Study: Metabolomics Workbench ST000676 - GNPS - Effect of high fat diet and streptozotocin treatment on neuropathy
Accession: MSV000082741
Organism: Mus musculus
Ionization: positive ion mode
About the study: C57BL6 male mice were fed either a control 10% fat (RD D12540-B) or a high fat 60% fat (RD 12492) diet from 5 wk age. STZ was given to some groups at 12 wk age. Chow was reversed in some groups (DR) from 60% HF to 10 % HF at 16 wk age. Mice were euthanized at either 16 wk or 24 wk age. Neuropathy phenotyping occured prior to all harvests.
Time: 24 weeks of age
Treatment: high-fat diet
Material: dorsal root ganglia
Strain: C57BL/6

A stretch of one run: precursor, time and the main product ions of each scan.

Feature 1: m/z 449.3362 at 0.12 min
strong (>30%): 59.064 449.331
medium (5-30%): 386.342 391.204
weak (<5%): 88.109 128.948 170.122 386.948 389.221 404.964

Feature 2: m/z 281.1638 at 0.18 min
strong (>30%): 149.019 150.022 151.023
medium (5-30%): 206.083 207.085
weak (<5%): 121.025 122.027 123.030 205.078

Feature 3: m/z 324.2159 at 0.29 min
strong (>30%): 149.019 205.079 279.152
medium (5-30%): 113.061 223.104 279.088 306.225 307.164 307.258
weak (<5%): 88.112 121.023 131.070 181.060 201.042 265.143 281.859 282.140 282.171 289.157 289.172 289.202 307.020

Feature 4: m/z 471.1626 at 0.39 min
strong (>30%): 471.163
medium (5-30%): 469.665
weak (<5%): 470.880

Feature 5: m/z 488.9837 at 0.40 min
strong (>30%): 379.015 488.983
medium (5-30%): 112.896 171.068 269.045 292.875 308.849
weak (<5%): 121.076 136.099 136.940 172.975 189.078 210.872 218.941 234.916 251.034 316.919 332.894 390.852 487.426

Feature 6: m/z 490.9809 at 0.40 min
strong (>30%): 490.980
medium (5-30%): 171.068 173.065 269.045 294.873 379.014 381.011
weak (<5%): 112.895 114.893 121.075 136.098 136.940 189.078 212.869 234.917 251.034 253.031 271.041 292.875 310.848 392.852 489.420

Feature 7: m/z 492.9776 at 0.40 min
strong (>30%): 492.977
medium (5-30%): 171.068 173.065 269.046 381.011 383.008
weak (<5%): 112.895 114.893 121.076 135.091 136.099 136.940 189.078 251.034 253.031 271.041 294.874 296.870 312.846 379.013 491.410

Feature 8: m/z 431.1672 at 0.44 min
strong (>30%): 431.167
medium (5-30%): 136.940 234.916 332.894

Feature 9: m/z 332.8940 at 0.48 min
strong (>30%): 136.940 234.917 332.894

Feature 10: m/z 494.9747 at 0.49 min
strong (>30%): 494.975
medium (5-30%): 171.068 173.065 383.010
weak (<5%): 251.036 253.031 269.049 271.044 381.011 385.013 396.908 493.405

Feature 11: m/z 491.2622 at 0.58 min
strong (>30%): 171.068 381.010 491.261
medium (5-30%): 59.063 116.143 173.065 189.076 251.035 269.051 271.049 379.015 409.160 415.226
weak (<5%): 116.108 121.083 135.090 294.920 376.275 393.179 409.116 425.129 489.424

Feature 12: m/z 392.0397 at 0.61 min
strong (>30%): 149.023 375.252 376.260
medium (5-30%): 114.093 150.027 172.969 279.157 302.185 357.191 374.275 374.955
weak (<5%): 172.986 224.145 292.203 294.158

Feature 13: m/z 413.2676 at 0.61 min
strong (>30%): 413.269
medium (5-30%): 88.114 378.193 396.226
weak (<5%): 140.141 315.082 326.166 331.101 338.159 378.223 396.199 396.258

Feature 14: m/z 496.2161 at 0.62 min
strong (>30%): 414.216
medium (5-30%): 398.241 496.219

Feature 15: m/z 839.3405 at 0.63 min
strong (>30%): 453.168 464.367
medium (5-30%): 425.136 463.364 839.342

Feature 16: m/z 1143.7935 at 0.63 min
strong (>30%): 376.260 393.287 751.510 768.538 1143.795

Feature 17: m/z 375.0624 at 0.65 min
strong (>30%): 132.137 244.225 340.240 340.305 358.131
medium (5-30%): 86.093 96.921 151.066 221.114 357.274 358.260

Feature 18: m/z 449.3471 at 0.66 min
strong (>30%): 449.349
medium (5-30%): 74.098 376.259
weak (<5%): 293.192 297.136 375.082 432.212 432.222 432.889

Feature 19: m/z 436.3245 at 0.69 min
strong (>30%): 376.261 436.327
medium (5-30%): 377.263
weak (<5%): 302.186

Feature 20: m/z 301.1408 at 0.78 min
strong (>30%): 301.141
medium (5-30%): 58.068 140.143
weak (<5%): 59.071 81.071 123.120 124.118 141.145 180.979 209.150 210.152 235.169 236.170 240.233 262.185 264.238 266.216 275.201 276.198 283.218 284.187 284.230

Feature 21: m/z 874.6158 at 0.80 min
strong (>30%): 460.410 689.647

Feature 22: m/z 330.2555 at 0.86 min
strong (>30%): 330.257
medium (5-30%): 91.055 100.076 149.022 254.246 272.257 313.144
weak (<5%): 86.062 156.176 205.087 254.285 281.213 295.175 295.215 313.210 313.238

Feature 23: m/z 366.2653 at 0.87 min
strong (>30%): 88.112
medium (5-30%): 279.089
weak (<5%): 88.079 331.254 349.234

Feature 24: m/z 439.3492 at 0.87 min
strong (>30%): 300.275
medium (5-30%): 58.067 140.143 357.153
weak (<5%): 165.093 209.145 272.264 300.776 404.319 413.347

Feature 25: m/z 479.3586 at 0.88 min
strong (>30%): 88.111 88.118 381.264 392.252 462.220 462.298
medium (5-30%): 102.133 308.190 381.103 381.123

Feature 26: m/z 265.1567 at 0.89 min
strong (>30%): 149.023 265.159
medium (5-30%): 116.053 121.027 138.973 149.057 163.108 181.098 191.073 205.099 247.174 248.146 248.154
weak (<5%): 69.073 133.098 149.072 165.053 219.142

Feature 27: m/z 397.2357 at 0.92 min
strong (>30%): 397.234
medium (5-30%): 272.261
weak (<5%): 59.059 71.068 91.052 97.103 119.083 160.901 309.159 315.191 337.097 337.121 380.283

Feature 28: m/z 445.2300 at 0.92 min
strong (>30%): 445.224
medium (5-30%): 59.064 202.963 220.977 333.098 387.123 428.901
weak (<5%): 71.087 95.087 102.125 103.089 185.117 272.260 273.262 325.136 332.259 333.111 382.983 427.321 428.293 428.876

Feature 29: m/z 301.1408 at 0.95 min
strong (>30%): 301.142
weak (<5%): 58.068 59.068 140.142 141.145 171.132 180.982 209.147 235.170 236.172 240.229 245.077 264.235 275.196 283.225 284.288

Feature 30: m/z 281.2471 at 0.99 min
strong (>30%): 149.023 150.026 151.028
medium (5-30%): 205.088 206.091 207.093
weak (<5%): 83.087 93.034 98.977 99.081 107.083 121.027 122.034 123.035 123.117 239.157 245.228 253.254 263.239

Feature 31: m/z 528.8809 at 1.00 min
strong (>30%): 528.883
medium (5-30%): 208.964 210.953 272.260 301.139 320.905 322.914
weak (<5%): 93.013 98.984 98.989 112.898 114.972 204.977 212.939 212.953 272.250 273.269 324.906 324.916 326.924 416.927 416.943

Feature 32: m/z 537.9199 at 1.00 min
strong (>30%): 520.896
medium (5-30%): 208.952 318.922
weak (<5%): 93.010 98.984 202.982 410.924

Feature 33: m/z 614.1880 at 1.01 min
strong (>30%): 614.191
medium (5-30%): 254.248 272.259
weak (<5%): 88.112 100.076 335.126 336.131 392.263 502.226 504.220 504.244

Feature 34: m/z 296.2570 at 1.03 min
strong (>30%): 149.023
medium (5-30%): 205.085 279.159 296.256
weak (<5%): 121.029

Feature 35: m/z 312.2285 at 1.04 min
strong (>30%): 312.227
medium (5-30%): 149.022 221.116 239.148 283.126 295.164 295.213
weak (<5%): 81.078 91.055 98.984 105.071 141.086 161.057 161.095 183.073 183.107 189.087 270.199 277.213 277.228 295.190 295.225

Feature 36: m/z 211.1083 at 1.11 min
strong (>30%): 88.113 91.052 98.983 99.079 127.063 128.948 149.062 193.129
medium (5-30%): 105.032

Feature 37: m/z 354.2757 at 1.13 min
strong (>30%): 88.112 354.278
medium (5-30%): 59.062 337.264 337.280
weak (<5%): 103.078 133.104 291.271 336.255 337.306

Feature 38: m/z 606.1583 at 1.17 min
strong (>30%): 606.161
medium (5-30%): 288.242 496.187
weak (<5%): 120.060 172.977 272.259 368.218 386.223 526.427 547.203 547.223 604.237

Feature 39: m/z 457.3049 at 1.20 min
strong (>30%): 457.304
medium (5-30%): 59.063 399.245
weak (<5%): 88.115 133.104 165.089 198.993 200.238 201.149 229.124 299.169 323.233 337.191

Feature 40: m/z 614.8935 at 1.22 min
strong (>30%): 614.898
medium (5-30%): 93.011 202.975 204.979 208.957 255.258
weak (<5%): 75.004 98.983 110.974 210.947 227.198 254.250 259.008 294.978 318.911 318.924 320.925 410.921 412.926 490.858 504.945 555.145

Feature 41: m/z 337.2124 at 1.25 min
strong (>30%): 59.063 337.214
medium (5-30%): 296.237
weak (<5%): 135.086 173.092 216.945 266.181 279.091 279.152

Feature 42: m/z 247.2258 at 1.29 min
strong (>30%): 121.028 149.057
medium (5-30%): 85.101 145.061 147.077 149.080 169.973 173.104 188.092 190.128 191.109 229.196 230.130
weak (<5%): 91.051 107.049 118.081

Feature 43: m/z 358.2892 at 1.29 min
strong (>30%): 358.287
medium (5-30%): 281.207 282.278 285.239 309.206 341.094
weak (<5%): 100.077 115.040 153.054 175.113 193.120 221.116 249.188 253.145 256.968 277.190 284.240 309.240 323.297 341.210 341.270 341.295

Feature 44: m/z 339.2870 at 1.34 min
strong (>30%): 121.031 149.059 217.124 267.132 283.146
medium (5-30%): 59.064 98.976 149.097 158.998 161.095 189.129 191.173 210.067 211.126 227.088 256.965 278.955 292.150 293.147 321.189 321.268 321.290

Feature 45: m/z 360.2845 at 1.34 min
strong (>30%): 163.074 301.139 343.150 360.280
medium (5-30%): 88.115 100.081 105.033 147.120 214.956 256.259 282.279 342.239 342.312 343.104 343.350
weak (<5%): 156.956 194.127 199.164 311.224 325.276 325.316 343.291

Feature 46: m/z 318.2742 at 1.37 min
strong (>30%): 318.274
medium (5-30%): 240.269
weak (<5%): 58.068 143.105 256.265 283.190 283.215 283.274 301.229

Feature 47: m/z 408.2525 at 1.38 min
strong (>30%): 88.113 149.023 172.116 225.063 283.053 321.142 391.105 391.284 408.249
medium (5-30%): 167.034 195.125 207.043 208.034 209.040 223.066 224.069 251.047 267.029 268.996 281.057 391.341 391.364

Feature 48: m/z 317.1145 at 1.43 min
strong (>30%): 317.116
medium (5-30%): 241.270
weak (<5%): 58.067 58.077 59.059 59.076 107.087 240.266 256.967 282.104 299.240 300.216

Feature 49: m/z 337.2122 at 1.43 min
strong (>30%): 59.063 337.213
medium (5-30%): 279.089
weak (<5%): 116.053 135.085 163.111 187.113 215.149 320.175

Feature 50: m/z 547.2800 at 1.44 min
strong (>30%): 530.375 547.282
medium (5-30%): 59.063 184.071 292.238 336.266 404.240
weak (<5%): 89.062 121.066 133.083 165.092 177.111 185.084 209.112 248.213 269.212 291.232 403.219 403.238 442.325 486.354 545.678

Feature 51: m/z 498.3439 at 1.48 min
strong (>30%): 498.344
medium (5-30%): 184.072 185.078 326.343 372.968 481.366
weak (<5%): 86.094 88.114 104.107 133.084 186.074 268.297 300.294 372.981 433.060 480.282 480.310 480.347 481.394

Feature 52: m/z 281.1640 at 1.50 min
strong (>30%): 149.023 150.027 151.029 281.165
medium (5-30%): 206.091 207.091
weak (<5%): 98.975 121.028 122.033 123.033 205.083 205.091 263.239

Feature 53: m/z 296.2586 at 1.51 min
strong (>30%): 149.023
medium (5-30%): 205.086 279.159
weak (<5%): 121.028 296.263

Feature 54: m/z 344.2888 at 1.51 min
strong (>30%): 327.079
medium (5-30%): 59.064 98.987 215.025 251.003 309.286 327.012 327.192 327.294
weak (<5%): 121.098 152.056 153.071 174.988 233.039 251.038 277.215 284.052 284.289 291.275

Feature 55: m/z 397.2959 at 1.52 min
strong (>30%): 59.063 229.159 233.159 300.277 301.288 326.177 337.247 388.786
medium (5-30%): 59.069 88.117 89.114 119.024 127.089 275.152

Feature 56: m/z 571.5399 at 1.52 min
strong (>30%): 272.260 300.291 571.538
medium (5-30%): 272.298 554.451
weak (<5%): 184.076 301.144

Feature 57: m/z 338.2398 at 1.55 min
strong (>30%): 338.237
medium (5-30%): 59.062 60.083 321.251
weak (<5%): 60.062 69.075 84.080 117.056 149.022 160.082 164.117 216.141 216.152 255.157 280.098 296.285 311.342 321.204

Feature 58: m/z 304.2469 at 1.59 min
strong (>30%): 111.117 199.170 287.224 304.250
medium (5-30%): 55.058 69.072 113.061 185.110 241.235 255.200 269.180
weak (<5%): 91.055 95.089 104.991 121.087 175.024 187.154 195.174 212.107 212.238 269.239 287.190

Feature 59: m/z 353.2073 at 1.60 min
strong (>30%): 353.210
medium (5-30%): 121.028 147.079 149.059 161.096 175.113 189.128 199.076 293.175 338.278
weak (<5%): 74.099 133.068 135.080 149.096 151.069 203.140 227.100 231.142 255.136 267.129 283.132 335.244

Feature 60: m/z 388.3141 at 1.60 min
strong (>30%): 59.063 301.294 371.315 388.316
medium (5-30%): 89.061 101.025 101.059 111.047 129.056 259.184 300.285 307.226 329.335 330.331 339.248 371.229 371.257
weak (<5%): 88.116 300.301 321.282 328.282 371.285

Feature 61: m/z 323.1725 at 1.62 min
strong (>30%): 252.090 323.174
medium (5-30%): 207.066 210.151 223.088 235.085 251.083 262.984 308.155
weak (<5%): 133.100 157.095 191.180 196.074 209.157 220.080 224.067 225.084 235.057 235.069 305.256 306.248 308.141

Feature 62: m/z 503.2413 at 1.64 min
strong (>30%): 383.172 460.248 486.336 486.355 503.249
medium (5-30%): 59.062 105.069 119.085 133.081 167.094 249.116 339.294 340.282 340.302 360.196 397.166 406.365 444.266 444.288 459.264 460.272 486.381

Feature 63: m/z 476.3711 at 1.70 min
strong (>30%): 476.375
medium (5-30%): 433.233
weak (<5%): 85.029 133.087 251.044 307.108 308.110 313.274 363.173 364.175 393.223 403.210 415.221 418.342 420.237 441.321 459.280
